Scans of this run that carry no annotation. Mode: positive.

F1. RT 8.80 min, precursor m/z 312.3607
mz,intensity
312.3577,100
172.2057,48
186.2206,41
187.2253,11
186.1829,6

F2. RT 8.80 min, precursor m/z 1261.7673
mz,intensity
366.1392,100
204.0868,22
367.1449,16
186.0747,10
572.5229,7
368.1378,5
573.5303,4
205.0827,3
168.0646,2
661.5506,2
144.0693,2
236.1238,2

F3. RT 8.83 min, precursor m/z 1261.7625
mz,intensity
366.1393,100
204.0869,18
367.1441,17
186.0755,4
368.1340,3
332.3338,3
205.0896,2
187.0822,2
528.1871,2
283.0183,2

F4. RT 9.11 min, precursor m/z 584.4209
mz,intensity
299.1372,100
147.1149,12
300.1462,11
211.1390,11
299.1031,11
119.0879,11
558.0159,9
165.0774,7
312.2480,7
189.1259,7
121.1046,7
177.1228,7
313.2125,7
544.3715,6
173.1314,6
137.0951,6
257.1208,6
271.1516,6
162.1340,6
224.0880,6
287.2242,6
186.1400,5
272.2159,5
143.0892,5
151.1466,5
184.1322,5
175.1218,5

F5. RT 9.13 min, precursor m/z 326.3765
mz,intensity
186.2201,100
326.3761,91
187.2228,14
184.2029,9
185.2205,4
240.2666,3

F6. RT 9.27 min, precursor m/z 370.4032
mz,intensity
370.4039,100
230.2483,62
212.2386,52
184.2063,25
312.3595,22
231.2520,11
228.2320,8
102.0894,7
213.2388,6
172.2082,6
86.0962,5
310.3451,4
299.0565,3
95.0485,3
231.2286,3
313.3550,3
348.1845,3
103.0947,3
91.0561,2
170.1812,2
214.2549,2

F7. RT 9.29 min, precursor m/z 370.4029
mz,intensity
370.4030,100
212.2365,80
230.2459,61
312.3569,28
184.2058,16
231.2452,13
86.0978,12
213.2370,9
172.2069,8
228.2286,7
212.1978,7
102.0927,6
313.3557,5
173.2077,4
170.1933,4
95.0900,3
185.2106,3
127.0106,2
187.1478,2

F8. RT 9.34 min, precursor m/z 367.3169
mz,intensity
212.2351,100
230.2460,74
184.2052,57
172.2067,25
312.3612,25
240.2730,23
228.2325,20
231.2502,10
230.2020,9
125.0127,9
147.1143,8

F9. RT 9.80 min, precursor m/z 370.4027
mz,intensity
370.4004,100
212.2353,81
230.2469,50
312.3603,19
184.2065,15
228.2278,10
313.3602,9
102.0920,8
213.2391,7
86.0992,7
172.2017,6
230.1637,4
231.2482,4
231.1006,4
47.9466,3
185.2024,3
268.9909,3

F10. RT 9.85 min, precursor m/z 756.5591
mz,intensity
756.5604,100
184.0744,51
89.0597,12
326.3677,7
139.0536,6
245.2244,6
232.2109,6
334.1950,6
192.1319,5
470.3849,5

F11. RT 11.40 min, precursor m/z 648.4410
mz,intensity
648.4456,100
447.2929,32
186.1248,25
175.1361,23
215.1411,21
380.2537,16
389.2458,16
409.2711,15
505.3319,15
621.4182,14
244.1610,14
270.9748,12
503.3206,11
438.2872,11
409.7617,11
158.9608,11
197.1170,9
487.3355,9
644.5182,9
233.1752,9
273.2099,9
371.2299,9
404.9915,8
563.3677,8
390.2732,8
429.2928,8
506.3439,8
467.8074,7
496.3216,7
324.9819,7
226.9486,7
445.2817,7
118.0794,7
447.1634,7
359.8320,6
99.0841,6

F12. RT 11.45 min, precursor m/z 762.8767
mz,intensity
175.1325,100
117.0926,87
157.1202,86
215.1428,77
467.3166,74
496.8277,73
737.5088,70
621.4130,69
409.2636,64
496.3378,63
525.3479,57
326.3810,56
244.1655,55
233.1753,54
247.8291,54
488.8783,53
563.3809,52
331.2278,51
447.2965,50
226.9503,47
420.8937,47
554.3614,47
186.1232,47
302.2054,47
438.2912,47
99.0814,44
505.3326,44
380.2393,43
679.4675,43
305.8689,42
409.7618,41
422.8777,40
351.2185,39
437.7754,38
273.1835,37
467.8118,35

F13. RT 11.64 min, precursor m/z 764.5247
mz,intensity
764.5223,100
639.5004,36
244.1652,30
409.2680,27
467.3068,23
447.2989,22
215.1463,18
157.1178,16
186.1222,14
467.7986,14
640.5024,14
438.2890,14
496.3208,14
302.2062,12
326.3726,12
117.0932,11
226.9474,11
379.2399,11
380.2419,10
273.1902,10
503.3280,10
641.4303,10
737.4978,9
564.3950,9
233.1725,9
291.2133,8
525.8471,8
87.0448,8
371.2357,8
496.8441,8
525.3516,7
389.2552,7
563.3759,7
344.8997,7
115.0746,6
505.3124,6

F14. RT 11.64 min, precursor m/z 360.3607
mz,intensity
268.3003,100
91.0553,67
360.3593,30
269.3063,13
91.0390,9
119.0827,6
90.9737,5

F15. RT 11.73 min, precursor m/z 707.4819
mz,intensity
639.4918,100
640.4995,40
641.4987,12
90.9793,9
639.3872,8
608.3934,6
337.2675,6
449.0989,6
607.3775,5
640.4185,5
664.4763,5
648.9224,4
297.9815,4

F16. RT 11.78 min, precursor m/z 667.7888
mz,intensity
667.7855,100
186.1270,44
409.2692,32
215.1423,26
244.1677,25
389.2429,22
447.2978,21
438.7887,21
438.2850,20
505.3413,20
621.4127,18
563.3724,17
291.2182,16
273.1845,14
496.3265,13
157.1028,12
302.2006,12
117.0941,12
342.2224,12
314.1950,11
331.2056,11
175.1332,11
380.2599,11
506.3494,10
226.9529,10
313.1980,10
642.9916,10
351.2324,9
665.4538,9
487.3267,9
545.3647,9
400.2550,9
665.5409,9
115.0788,8
140.0652,8
248.1597,8

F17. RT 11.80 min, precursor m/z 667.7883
mz,intensity
667.7858,100
117.0908,23
186.1228,22
447.2860,21
273.1833,16
389.2380,16
351.2209,14
409.2746,14
505.3318,13
244.1641,13
563.3783,12
233.1734,11
175.1355,11
621.4226,11
487.3294,10
302.1978,10
438.2859,10
467.3181,10
99.0811,9
380.2497,8
612.9307,8
545.3797,7
267.1815,7
291.2144,7
496.8362,7
87.0485,7
438.8068,7
157.1247,7
313.1985,7
409.7591,6
268.9604,6
331.2107,6
157.1081,6
235.1595,6
371.2407,6
313.6966,6

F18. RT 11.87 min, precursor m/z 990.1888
mz,intensity
326.3772,100
327.3882,24
990.1971,11
157.1195,8
215.1659,8
115.0786,7
737.4885,6
328.3768,6
282.9195,5
177.1196,5
175.1368,5
352.9047,5
601.4444,5
186.1363,5
208.8775,4
303.7644,4
164.9241,4
621.4241,4

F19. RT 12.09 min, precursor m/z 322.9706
mz,intensity
186.2206,100
184.2069,11
310.3450,2
123.8330,1

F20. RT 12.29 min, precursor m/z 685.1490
mz,intensity
447.2951,100
186.1237,78
215.1463,72
244.1649,52
175.1361,50
409.2703,44
157.1222,44
679.4589,44
467.3100,40
496.3323,36
621.4208,36
438.7957,32
380.2479,31
273.1759,28
437.2763,27
117.0885,26
389.2520,25
247.8228,25
177.1152,24
466.8021,24
505.3342,24
302.2213,23
438.2903,22
291.2124,22
563.3597,21
448.2933,21
525.3434,21
267.1709,20
255.1615,19
468.2971,19
175.0778,18
193.1428,17
496.8260,16
503.3122,16
233.1684,16
662.4481,16

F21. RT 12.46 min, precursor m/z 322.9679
mz,intensity
186.2204,100
184.2046,16
187.2226,3

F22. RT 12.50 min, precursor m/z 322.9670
mz,intensity
186.2213,100
184.2030,10
93.2719,2
201.0818,2

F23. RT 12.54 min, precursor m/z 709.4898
mz,intensity
641.5144,100
642.5120,39
339.2874,10
226.9481,8
303.2357,8
175.0179,7
270.9679,6
643.5156,6
272.0886,6
641.3470,5

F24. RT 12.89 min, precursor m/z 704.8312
mz,intensity
186.1235,100
226.9512,94
438.2827,69
389.2492,55
438.7934,53
430.9125,49
621.4211,45
215.1442,45
273.1819,44
409.2625,43
467.3087,40
505.3334,40
157.1233,39
362.9255,39
175.1303,38
302.2066,37
248.1653,36
99.0808,36
305.8697,35
679.4439,33
447.2928,31
380.7401,30
101.0960,30
115.0796,28
247.8241,28
467.8120,27
554.3685,26
322.1997,24
197.1138,24
409.7509,22
496.3137,21
561.3585,21
380.2426,21
233.1721,21
448.3050,20
351.2236,20

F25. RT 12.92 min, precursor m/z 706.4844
mz,intensity
706.4868,100
186.1236,14
409.2596,9
273.1895,7
389.2514,7
267.1750,6
226.9501,6
467.3117,6
233.1763,6
351.2205,5
496.8325,5
380.2451,5
247.8292,4
362.9318,4
244.1649,4
583.3984,4
525.3487,4
505.3361,4
467.8179,3
302.2118,3
447.2979,3
438.2889,3
117.0950,3
563.3658,3
429.2857,3
371.2462,3
380.7379,3
157.1200,3
621.4208,3
371.7379,3
448.2981,3
496.3351,3
175.1326,3
487.3170,3
291.2136,2
554.3793,2

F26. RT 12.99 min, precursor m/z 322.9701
mz,intensity
186.2215,100
184.2048,12
187.2265,4
56.7719,4

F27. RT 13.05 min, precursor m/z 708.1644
mz,intensity
706.4855,100
706.1511,80
186.1247,9
409.2698,8
679.4604,7
505.3353,6
380.7439,6
554.8699,5
244.1669,4
438.2845,4
389.2450,4
267.1753,4
563.3862,4
117.0905,3
351.2242,3
273.1810,3
215.1391,3
390.2501,3
175.1372,3
554.3768,3
447.2904,3
197.1166,3
228.8214,3
157.1068,3
234.1768,2
247.8321,2
302.2097,2
525.3516,2
467.3046,2
437.2706,2
496.3321,2
331.2212,2
380.2259,2
525.8682,2
706.0596,2
503.3162,2

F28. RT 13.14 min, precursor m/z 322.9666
mz,intensity
186.2204,100
184.2068,14
187.2272,2
126.0260,2
186.1700,2
71.9841,2

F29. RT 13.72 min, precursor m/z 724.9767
mz,intensity
701.9612,100
683.9556,20
711.9540,19
703.9626,13
713.9466,13
582.0234,12
702.9562,11
685.9545,10
684.9496,9
643.3699,7
724.9826,7
193.0069,6
683.8582,6
704.9601,6
129.1044,6
382.6644,6
254.8849,6
478.9820,6
402.7845,6
138.0592,6
279.9059,6
637.8748,6
681.9594,6
502.4530,5
227.1014,5
441.6939,5
492.7799,5
589.8018,5
638.0466,5
318.7882,5
591.1451,5

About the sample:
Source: Mus musculus
Instrument: maXis
Preparation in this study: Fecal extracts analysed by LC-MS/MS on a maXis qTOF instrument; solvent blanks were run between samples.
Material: feces
Treatment: antibiotics (ampicillin, vancomycin, neomycin, metronidazole) and bile acid gavage
Method: maXis qTOF, LC-MS/MS
Time: 48 hours
Study: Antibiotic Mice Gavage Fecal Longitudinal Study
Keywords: Bile Acids, Gavage Mice, Fecal Longitudinal
